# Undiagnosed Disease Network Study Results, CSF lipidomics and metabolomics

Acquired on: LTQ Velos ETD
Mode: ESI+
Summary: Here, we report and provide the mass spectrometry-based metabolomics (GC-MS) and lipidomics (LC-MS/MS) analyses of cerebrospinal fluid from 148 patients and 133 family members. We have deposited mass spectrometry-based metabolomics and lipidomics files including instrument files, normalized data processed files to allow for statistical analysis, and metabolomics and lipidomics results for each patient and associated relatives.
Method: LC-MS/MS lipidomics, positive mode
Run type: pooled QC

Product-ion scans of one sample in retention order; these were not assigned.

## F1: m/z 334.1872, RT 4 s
97.0854[363]
101.0355[339]
111.0735[188]
113.0954[347]
115.1058[370]
149.0654[285]
169.1598[382]
171.0425[416]
316.2288[423]
317.1797[999]

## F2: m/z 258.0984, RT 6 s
213.2206[46]
216.8225[30]
223.0563[38]
226.1809[49]
240.1870[259]
241.1724[999]

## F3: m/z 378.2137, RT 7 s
97.0645[579]
99.0444[999]
101.0601[453]
131.0704[666]
141.0915[609]
331.9041[436]
346.7804[400]
360.1147[725]
374.2121[413]

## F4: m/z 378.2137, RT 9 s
97.1228[161]
99.1283[282]
113.0495[244]
318.0626[256]
319.1214[186]
325.2443[192]
342.2563[149]
343.2827[323]
360.2410[999]
361.2542[635]

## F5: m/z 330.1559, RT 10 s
169.1996[67]
186.0402[159]
207.0459[196]
253.2060[217]
256.0432[86]
267.0947[99]
271.1575[70]
295.2637[121]
312.1822[338]
313.0643[999]

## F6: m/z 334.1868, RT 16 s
97.1053[342]
101.1123[287]
109.1061[238]
113.0685[260]
167.0869[263]
169.0832[288]
171.0124[310]
299.1641[230]
316.3465[390]
317.1141[999]

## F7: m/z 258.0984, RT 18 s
198.0383[47]
212.2225[44]
223.1266[86]
226.2139[46]
240.2831[237]
241.0831[999]

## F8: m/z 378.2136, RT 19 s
97.0647[999]
99.0444[959]
139.1827[521]
141.0914[788]
149.1195[569]
181.9903[465]
194.9610[478]
211.7505[568]
211.9850[517]
360.2162[597]

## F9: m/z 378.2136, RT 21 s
111.0707[140]
113.1398[152]
141.1674[130]
157.1521[173]
318.1397[123]
319.1595[151]
334.1634[118]
343.2677[328]
360.1954[999]
361.2297[361]

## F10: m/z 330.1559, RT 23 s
169.0401[67]
186.1246[112]
207.1878[111]
253.2459[178]
255.2001[65]
271.0662[68]
272.0635[84]
295.1796[101]
312.3476[307]
313.2177[999]

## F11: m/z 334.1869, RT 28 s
97.0788[348]
99.0253[275]
101.1285[449]
112.9597[383]
115.1082[344]
157.0941[231]
169.1223[241]
171.1594[519]
316.2034[519]
317.0986[999]

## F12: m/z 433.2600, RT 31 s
127.1186[190]
289.2197[340]
313.2987[239]
320.9438[376]
322.9937[264]
373.1564[577]
375.1080[221]
397.1707[264]
415.2026[999]
416.2874[959]

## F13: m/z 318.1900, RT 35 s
97.0630[109]
99.0932[132]
113.1116[54]
115.0801[60]
157.0798[296]
169.1703[89]
243.0881[89]
283.1797[58]
300.2673[88]
301.1246[999]

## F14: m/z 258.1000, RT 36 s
113.1494[34]
184.1885[38]
198.0084[59]
212.1393[93]
213.1200[104]
223.0384[116]
226.1678[34]
240.0600[201]
241.0852[999]

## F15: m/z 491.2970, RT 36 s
94.9361[458]
156.9486[768]
163.9147[461]
164.9222[565]
179.8777[537]
269.1342[540]
324.1075[578]
371.1655[999]
380.9203[495]
425.0742[517]

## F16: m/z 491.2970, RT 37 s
393.0459[128]
403.2894[211]
431.1700[280]
433.1605[166]
435.1950[108]
447.1510[129]
455.1161[108]
456.2696[109]
473.2044[999]
474.1661[425]

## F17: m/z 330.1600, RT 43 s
175.1659[73]
186.1649[175]
207.2018[149]
253.0984[154]
267.2670[81]
270.2759[109]
294.2824[78]
295.2073[174]
312.1963[174]
313.2086[999]

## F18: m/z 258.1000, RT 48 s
197.7880[87]
212.1388[46]
213.2395[111]
214.1812[30]
215.2020[40]
216.9861[35]
223.1149[99]
240.1409[214]
241.0940[999]

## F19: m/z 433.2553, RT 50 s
313.0952[144]
320.9079[249]
322.9379[359]
329.0943[127]
345.1309[133]
373.0482[434]
375.1387[236]
398.2336[186]
415.1957[912]
416.1436[999]

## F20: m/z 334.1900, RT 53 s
97.0498[306]
109.0530[197]
113.1225[312]
149.1114[231]
167.1429[190]
169.0991[200]
171.1346[492]
299.2139[253]
316.2679[312]
317.2027[999]

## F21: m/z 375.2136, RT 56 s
271.1062[200]
287.0603[281]
299.1812[162]
315.1180[380]
317.1259[229]
319.1534[448]
331.1589[247]
333.2095[188]
357.1232[999]
358.1781[619]

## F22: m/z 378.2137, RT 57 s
97.0646[767]
99.0441[999]
111.0811[543]
113.1393[437]
115.0751[516]
123.0808[665]
141.0912[622]
170.8287[410]
360.1154[459]
372.1556[406]

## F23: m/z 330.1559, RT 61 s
169.1598[150]
186.1639[72]
207.1536[111]
267.2226[106]
270.0988[155]
271.0518[93]
285.0910[99]
295.1089[158]
312.2019[353]
313.2226[999]

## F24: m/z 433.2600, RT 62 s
320.9454[373]
322.9481[217]
345.2852[147]
371.1268[150]
373.0941[384]
374.0760[173]
375.1647[196]
397.1637[212]
415.1609[999]
416.2561[910]

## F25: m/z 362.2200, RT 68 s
96.9672[121]
99.0895[149]
113.0496[80]
157.1221[192]
299.0428[100]
302.0687[123]
303.0842[125]
327.1777[246]
344.2539[215]
345.1312[999]

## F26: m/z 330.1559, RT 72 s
169.1591[132]
186.1542[105]
207.1367[132]
253.2615[100]
267.1012[148]
268.3206[72]
285.2801[78]
295.1348[157]
312.1176[261]
313.0989[999]

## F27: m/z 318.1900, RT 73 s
97.1269[99]
109.0944[69]
115.1144[51]
125.1444[50]
157.1192[333]
169.0311[73]
243.1035[112]
283.0912[117]
300.3075[141]
301.1182[999]

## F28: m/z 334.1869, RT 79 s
99.0711[205]
109.0377[247]
113.1097[342]
149.1447[225]
167.1429[286]
169.1573[376]
171.0990[524]
299.2079[208]
316.2977[330]
317.1113[999]

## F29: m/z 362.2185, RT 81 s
99.0998[108]
101.0531[97]
113.0700[66]
115.0875[103]
157.0328[128]
285.1836[112]
302.1765[127]
327.2088[188]
344.2969[248]
345.1802[999]

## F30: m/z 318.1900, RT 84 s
97.0663[130]
99.0903[185]
109.1404[53]
115.1015[67]
123.0434[61]
157.1214[323]
169.1461[96]
283.2632[92]
300.1425[115]
301.1178[999]

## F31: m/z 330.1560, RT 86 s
186.1353[112]
207.1334[125]
253.0767[129]
256.1512[64]
266.9916[121]
269.7615[171]
285.1070[98]
295.2181[61]
312.2751[292]
313.1516[999]

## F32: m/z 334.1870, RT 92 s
97.1008[359]
101.0780[414]
115.0568[312]
167.0854[239]
169.1605[303]
171.1743[388]
257.0407[210]
299.0646[263]
316.2258[260]
317.1217[999]

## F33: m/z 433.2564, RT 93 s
275.1530[149]
320.9561[190]
322.8887[264]
371.2439[126]
373.0839[164]
375.1031[111]
387.4276[165]
397.7181[144]
415.1952[999]
416.2225[794]

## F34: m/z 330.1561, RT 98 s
169.1334[118]
186.0692[119]
207.2026[133]
253.1502[113]
267.3170[109]
270.1690[114]
285.2325[77]
295.2438[168]
312.3052[276]
313.2341[999]

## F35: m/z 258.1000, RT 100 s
213.0771[55]
223.1535[100]
240.1634[120]
241.1096[999]

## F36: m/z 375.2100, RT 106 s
212.0714[112]
247.1203[172]
301.1552[112]
315.1482[293]
317.0875[169]
319.1978[147]
329.2803[197]
331.1179[133]
357.1325[999]
358.1925[549]

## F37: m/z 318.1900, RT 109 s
97.0699[147]
99.0695[142]
115.0920[68]
157.0064[303]
165.0826[66]
169.1686[76]
243.1507[61]
283.1539[106]
300.1874[67]
301.1570[999]

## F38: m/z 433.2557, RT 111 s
211.0995[181]
275.0954[247]
289.1431[211]
320.8452[258]
322.9020[260]
373.1567[283]
375.1601[210]
389.2217[194]
415.1173[905]
416.1852[999]

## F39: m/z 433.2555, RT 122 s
289.1712[179]
320.9724[292]
322.9442[249]
373.1176[394]
374.3713[181]
375.2922[218]
387.4070[222]
398.3223[193]
415.2485[999]
416.2065[615]

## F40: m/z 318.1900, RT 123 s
97.1270[105]
99.0723[155]
109.0937[68]
115.0285[58]
156.9691[230]
169.0850[141]
243.1422[53]
283.0880[84]
300.1579[101]
301.1253[999]

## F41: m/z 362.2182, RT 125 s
99.0661[175]
113.1121[90]
157.1572[55]
302.0810[109]
303.1745[65]
327.1910[159]
339.8056[171]
344.1157[265]
345.2218[999]
354.2274[72]

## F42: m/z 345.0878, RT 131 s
225.1067[218]
247.0706[165]
271.1089[155]
285.1422[202]
299.0605[146]
309.1179[253]
313.0644[179]
327.0923[999]
328.1376[551]
336.2212[560]

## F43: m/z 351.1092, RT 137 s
159.9441[175]
171.1717[230]
210.0193[293]
211.1294[311]
218.0786[211]
293.0967[701]
308.1818[182]
319.0104[318]
333.2838[999]
334.2317[204]

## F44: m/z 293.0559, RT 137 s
197.0599[389]
215.0437[996]
243.0266[156]
261.0135[999]
275.0314[609]

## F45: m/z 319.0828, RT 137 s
102.0683[281]
124.0753[286]
133.0869[811]
164.1013[999]
238.9183[183]
244.8383[181]
266.9682[190]

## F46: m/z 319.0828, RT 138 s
89.1240[148]
133.0118[338]
155.0237[144]
177.0511[347]
199.0528[395]
221.1968[999]
265.2757[253]
287.2070[155]
301.2205[439]
302.1739[247]

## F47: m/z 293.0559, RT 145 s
197.0570[380]
215.0514[968]
243.0603[144]
261.0113[999]
275.0345[562]

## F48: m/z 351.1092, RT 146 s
105.8746[179]
133.0895[183]
171.1204[999]
259.2832[193]
307.9526[200]

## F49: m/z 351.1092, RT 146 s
171.1457[609]
210.1932[581]
218.0932[416]
261.1384[133]
293.0376[999]
306.1169[135]
307.9796[379]
315.2115[202]
332.3276[392]
333.1825[874]

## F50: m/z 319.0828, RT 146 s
99.0441[418]
102.0681[403]
131.8325[379]
133.0862[999]
249.1429[405]
275.0281[421]

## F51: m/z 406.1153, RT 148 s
114.1103[999]
176.9119[280]
221.1805[317]
265.0510[271]
293.1258[357]
373.1657[410]
384.3912[555]
389.1513[329]
394.6674[655]
399.9901[572]

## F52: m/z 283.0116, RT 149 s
89.0763[583]
133.1223[778]
177.1256[999]
221.2088[162]
239.1844[155]
265.1907[136]

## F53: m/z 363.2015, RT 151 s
108.8476[153]
114.9204[161]
134.0567[203]
134.8821[176]
185.8744[171]
193.0951[626]
213.7875[152]
215.0780[999]
291.0032[166]
341.6943[171]

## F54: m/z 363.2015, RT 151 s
193.0641[999]
215.1212[88]
281.1677[73]
303.2961[81]
318.8358[35]
327.2533[41]
331.2661[78]
345.3282[86]
349.2823[35]
354.3379[67]

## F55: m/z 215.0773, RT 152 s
83.0456[238]
97.0892[95]
100.9983[346]
119.0403[999]
137.1301[33]
165.0353[120]
183.0428[35]
197.1672[112]

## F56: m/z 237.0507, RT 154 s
104.0449[74]
119.1211[90]
137.1148[49]
152.1797[46]
163.1355[93]
173.2238[39]
179.1149[116]
205.0454[999]
209.1248[41]
219.1899[300]

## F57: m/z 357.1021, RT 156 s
186.9792[32]
193.0741[999]
296.9903[199]
300.9030[75]
348.7144[233]
357.0991[46]

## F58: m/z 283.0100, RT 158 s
89.1016[443]
133.0709[819]
177.0829[999]
195.1240[189]
221.2159[63]
239.1130[146]
265.2667[235]

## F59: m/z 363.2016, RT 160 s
193.1252[999]
199.2265[53]
215.1721[364]
281.1064[214]
297.1903[32]
303.1493[39]
309.2849[41]
327.1686[37]
345.2041[102]
354.6897[57]

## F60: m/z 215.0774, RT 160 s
101.1271[239]
118.9909[999]
129.0624[41]
165.0525[151]
197.0564[65]

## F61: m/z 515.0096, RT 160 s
104.9925[339]
186.9960[999]
268.9995[487]

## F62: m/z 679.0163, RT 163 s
104.9924[115]
186.9960[497]
268.9994[999]

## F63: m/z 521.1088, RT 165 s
269.0098[36]
350.0734[61]
351.0085[999]
439.1238[120]
461.0995[437]
503.3443[158]
504.3556[347]

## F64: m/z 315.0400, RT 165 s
187.1866[62]
219.0246[58]
233.1223[37]
255.0972[50]
279.1425[38]
282.9776[999]
283.9967[37]
297.1166[174]
298.1497[40]

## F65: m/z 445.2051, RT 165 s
128.9545[99]
199.1025[109]
215.0777[999]
232.2735[57]
371.2006[56]
377.7937[55]
429.1713[62]

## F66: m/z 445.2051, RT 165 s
275.1778[271]
276.0947[92]
297.1403[208]
313.2372[95]
363.0478[999]
364.0248[103]
385.2268[102]
427.3481[201]
428.2963[129]
436.8751[422]

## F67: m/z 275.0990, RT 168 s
125.0577[631]
128.9539[999]
143.0683[214]
159.9980[50]
173.0254[86]
175.0160[159]
193.0955[196]
215.0782[92]
234.9194[94]
243.1409[44]

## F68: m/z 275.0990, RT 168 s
124.9848[485]
143.0139[72]
173.0379[79]
193.1142[999]
215.1609[127]
243.0413[64]
257.2068[75]
258.1662[90]

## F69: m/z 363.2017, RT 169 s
104.9927[147]
121.0648[124]
163.1117[300]
193.0950[178]
196.2424[122]
215.0771[999]
267.1756[123]
327.1973[154]
332.1244[203]
345.2072[184]

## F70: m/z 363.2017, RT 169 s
193.1740[999]
215.0682[211]
267.0172[133]
281.0862[203]
303.1398[101]
309.1665[133]
318.9615[78]
327.2117[233]
345.1890[559]
346.1042[125]

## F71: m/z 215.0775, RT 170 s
101.1400[472]
119.1041[536]
121.1606[101]
154.1890[338]
179.2196[128]
186.0176[124]
197.2230[999]

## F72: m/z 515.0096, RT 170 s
104.9926[353]
123.0422[34]
128.9541[99]
186.9961[999]
268.9996[428]
383.2069[33]

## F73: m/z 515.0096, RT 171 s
325.1550[34]
345.2081[47]
351.0299[109]
383.0898[46]
385.2217[70]
432.9447[999]
441.2998[37]
455.1461[49]
497.1982[129]
498.3630[75]

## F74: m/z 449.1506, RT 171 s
260.9935[87]
337.0251[550]
393.0880[999]
449.1472[143]

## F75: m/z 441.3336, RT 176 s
102.0695[374]
140.1293[234]
184.1600[553]
258.1543[161]
301.1855[97]
302.1927[156]
341.2262[999]
380.2678[72]
423.3096[56]

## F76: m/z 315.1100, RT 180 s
85.0450[45]
123.0923[187]
133.0454[35]
176.0777[368]
184.1737[155]
216.1170[999]
255.1502[394]
260.2331[267]

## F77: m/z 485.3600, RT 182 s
102.0935[110]
184.1434[999]
302.1759[621]
385.2418[298]
424.3282[62]
429.1776[39]
441.2430[30]
467.2835[79]
485.3533[612]

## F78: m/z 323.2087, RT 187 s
209.2641[78]
235.1286[87]
253.0272[87]
263.1124[249]
277.3195[128]
287.2057[122]
291.0774[268]
295.1373[77]
305.0777[999]
305.9061[179]

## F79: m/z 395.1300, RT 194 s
113.0305[177]
185.0478[283]
243.0488[512]
275.0851[250]
301.0602[230]
319.0970[999]
331.1199[252]
335.2362[190]
363.0547[346]
377.1376[988]

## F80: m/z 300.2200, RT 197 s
86.1128[999]
123.0930[247]
172.2247[43]
255.2006[43]
282.2018[36]
283.2344[52]

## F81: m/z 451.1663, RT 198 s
331.0782[37]
387.1930[519]
395.1053[999]
433.1677[481]

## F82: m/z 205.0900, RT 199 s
109.1416[230]
133.1765[151]
145.0441[146]
149.1253[562]
159.1456[169]
161.0135[151]
163.1118[825]
177.1866[259]
187.1173[999]
188.1770[173]

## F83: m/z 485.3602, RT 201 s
102.0950[163]
128.1588[31]
184.1866[669]
302.1705[999]
385.2476[156]
424.2977[106]
485.3553[620]

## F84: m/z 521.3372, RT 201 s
109.1018[41]
133.0866[38]
194.8135[31]
482.8189[31]
485.3602[999]

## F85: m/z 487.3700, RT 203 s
102.1363[161]
184.2148[999]
185.1715[756]
302.2349[477]
303.2091[683]
304.1752[91]
385.2684[129]
386.2801[386]
387.2468[71]
425.3219[96]

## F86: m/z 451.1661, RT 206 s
331.1818[41]
387.1918[504]
395.0773[999]
433.1697[466]

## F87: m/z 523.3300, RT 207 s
95.0854[320]
184.1707[479]
193.9691[172]
205.9126[185]
211.2048[214]
317.8541[172]
334.7218[175]
423.1899[999]
463.1769[286]
485.3553[447]

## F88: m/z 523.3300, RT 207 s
423.2663[74]
435.2805[74]
463.1424[204]
465.2380[112]
479.3479[66]
485.4037[999]
487.3749[166]
505.2850[224]
506.1973[145]
507.1195[111]

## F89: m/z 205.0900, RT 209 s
135.1566[116]
145.1753[131]
147.0323[158]
149.1195[961]
159.1275[228]
161.1761[123]
163.0293[213]
177.1145[305]
187.1717[999]
188.2089[152]

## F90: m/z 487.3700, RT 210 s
102.0915[145]
103.0948[32]
184.1701[259]
185.1737[183]
302.1966[34]
303.2009[69]
346.2432[22]
386.2735[64]
387.2769[19]
487.3657[999]

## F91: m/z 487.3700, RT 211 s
184.1633[999]
185.1368[774]
186.1484[74]
302.1739[93]
303.1853[162]
304.2109[33]
385.2756[63]
386.2823[202]
387.2445[50]

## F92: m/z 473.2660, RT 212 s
341.1867[128]
409.1211[216]
410.2460[108]
413.0799[522]
415.2602[114]
425.4384[356]
455.2396[603]
456.1643[180]
464.0096[201]
467.4307[999]

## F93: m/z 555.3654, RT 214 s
216.0913[194]
298.1858[897]
341.3120[241]
423.3162[999]
435.2518[135]
495.1484[201]
497.2140[564]
499.0441[154]
513.4702[140]
537.1866[312]

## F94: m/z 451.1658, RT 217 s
331.1592[40]
387.1663[514]
395.0911[999]
433.1451[456]

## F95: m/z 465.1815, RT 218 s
331.1540[39]
377.0954[31]
387.1896[618]
409.1165[627]
433.1461[999]

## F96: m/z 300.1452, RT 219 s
100.1372[55]
236.7475[58]
241.1335[76]
243.0751[57]
254.2483[125]
264.3076[67]
268.2213[84]
272.1447[77]
282.2551[907]
283.1802[999]

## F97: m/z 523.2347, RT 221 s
409.2152[65]
435.2795[67]
461.1858[64]
463.1193[235]
465.1165[999]
465.8737[52]
485.2743[53]
504.5964[105]
505.3560[396]
506.2804[132]

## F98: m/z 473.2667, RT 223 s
385.1337[54]
409.1528[224]
410.2400[88]
413.1835[86]
415.2354[73]
425.3560[326]
427.3430[74]
455.2354[231]
456.2801[107]
467.3779[999]

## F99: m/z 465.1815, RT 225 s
331.1151[43]
387.1722[649]
409.1076[387]
433.1266[999]

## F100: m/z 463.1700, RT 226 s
275.0089[165]
351.0404[205]
407.1033[999]
463.1691[543]
